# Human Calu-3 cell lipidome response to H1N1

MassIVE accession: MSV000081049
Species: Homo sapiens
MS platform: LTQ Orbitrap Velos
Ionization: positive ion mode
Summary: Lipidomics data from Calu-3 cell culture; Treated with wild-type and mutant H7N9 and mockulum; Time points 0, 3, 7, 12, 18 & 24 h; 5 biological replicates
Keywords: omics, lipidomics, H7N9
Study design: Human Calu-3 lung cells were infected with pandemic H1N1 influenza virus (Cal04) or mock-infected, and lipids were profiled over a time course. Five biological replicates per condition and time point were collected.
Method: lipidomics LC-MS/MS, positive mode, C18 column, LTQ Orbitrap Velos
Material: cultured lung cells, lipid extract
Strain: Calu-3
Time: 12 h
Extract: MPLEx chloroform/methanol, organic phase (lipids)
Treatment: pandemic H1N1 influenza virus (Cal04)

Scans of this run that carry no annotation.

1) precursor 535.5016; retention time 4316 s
121.0736|14  127.0307|18  149.1045|14  163.0036|27  183.1776|40  191.1216|17  205.0766|13  230.1666|30
237.2183|63  255.2039|12  261.2665|19  263.2908|86  295.3251|100  309.1700|20  313.2355|34  357.1186|13
368.9503|13  428.9345|12  434.4462|21  496.1754|33

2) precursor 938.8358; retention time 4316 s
589.6345|13  591.6391|22  592.7100|37  593.5932|22  625.3248|7  626.5897|24  627.5674|22  628.6154|8
632.7268|7  639.6713|10  652.7266|15  653.6142|29  654.5700|48  655.6631|59  656.6755|25  657.6024|9
680.7466|6  681.7275|16  682.8373|8  903.6210|7  920.9647|23  921.9569|100

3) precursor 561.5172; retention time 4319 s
135.1146|34  149.1801|10  151.1697|10  155.1880|13  205.1795|8  217.2633|8  219.1823|13  237.2420|22
245.2536|100  247.2480|18  263.2986|51  263.9725|10  279.2180|9  281.3138|65  287.2931|11  291.8477|12
293.3076|10  299.3690|22  307.3634|43  339.3792|20  487.5518|10  542.6087|11

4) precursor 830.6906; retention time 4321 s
184.0351|100  494.3640|1  519.1138|1  566.5992|1  572.4853|1  592.5963|1  671.6688|1  689.6964|2
772.8180|1  812.5078|4

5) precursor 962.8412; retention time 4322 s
595.4938|17  597.5571|12  617.6746|29  623.5204|43  624.5638|28  625.6807|39  627.6035|28  649.7043|10
651.7247|50  652.6862|22  653.6837|48  654.5927|11  657.5945|11  677.6309|32  678.6204|21  679.6816|100
680.7087|72  681.7054|40  682.7592|21  705.7716|20  707.6328|10  946.0712|15

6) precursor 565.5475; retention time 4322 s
127.1252|17  141.0906|24  155.0845|25  169.1899|38  183.0661|22  197.1868|23  221.1665|16  225.2284|16
234.1069|44  235.1750|16  239.2030|20  253.2337|54  257.2955|26  263.3279|21  265.2442|21  281.2645|58
285.3028|15  297.3113|42  308.0472|17  309.2011|100  323.3437|19  325.3289|36

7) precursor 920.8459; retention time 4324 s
311.2678|23  312.3314|13  578.6481|9  579.7106|12  591.6260|62  592.6007|100  593.5524|20  605.5913|17
606.6981|25  607.7072|16  618.7192|13  619.7633|25  620.7318|37  621.6079|38  632.5800|11  637.6275|17
638.7466|22  646.6432|11  647.7200|18  650.6478|13  902.8646|20  903.9233|37

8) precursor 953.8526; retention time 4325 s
308.1404|21  339.2737|23  342.9373|21  492.4624|30  505.3902|20  607.6226|100  629.8184|20  655.5678|29
670.8962|20  671.7026|47  686.3237|30  796.8060|27  828.1273|24  828.9761|27  866.8289|42  879.8740|28
896.0183|34  896.8810|43  919.9803|27  936.1754|62  937.0070|70  937.8595|35

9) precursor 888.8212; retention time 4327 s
218.0428|18  344.1135|16  366.3405|55  410.9681|16  447.3434|45  467.1196|16  590.6554|22  603.7076|97
604.6728|45  611.8275|25  617.7189|100  623.5933|50  632.7745|50  665.7598|53  704.8489|28  720.8123|31
803.7281|38  831.9042|47  845.7228|36  855.1143|16  858.7306|47  875.4360|18

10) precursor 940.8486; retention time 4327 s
535.5546|2  564.7190|3  565.6466|2  591.7256|7  592.6757|10  593.7268|4  613.5763|6  627.5731|2
641.7681|4  653.6292|3  655.7123|2  656.6448|5  657.6357|2  658.6443|2  659.5516|4  683.5236|3
684.6903|2  842.9221|2  922.1812|2  922.9277|12  923.9518|100  924.9287|2

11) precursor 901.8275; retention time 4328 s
282.0303|24  309.8466|44  392.4365|26  463.5475|23  548.1857|38  549.6689|49  571.7633|35  572.6416|83
617.5753|40  618.4417|34  619.5762|29  632.7811|21  645.7815|63  646.7182|69  659.7551|21  748.5270|24
806.4305|32  841.8829|41  849.0713|34  883.8821|48  884.9291|100  885.7313|22

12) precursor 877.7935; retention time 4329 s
537.4686|2  549.4835|2  550.4464|4  552.4912|3  561.6915|2  575.8687|2  576.5267|5  577.5361|50
578.5632|100  579.5953|6  580.5906|6  591.7466|2  603.5293|16  604.5893|43  605.5780|4  606.5891|3
621.7153|2  635.7587|3  637.7736|2  842.8082|2  859.8551|6  860.8281|28
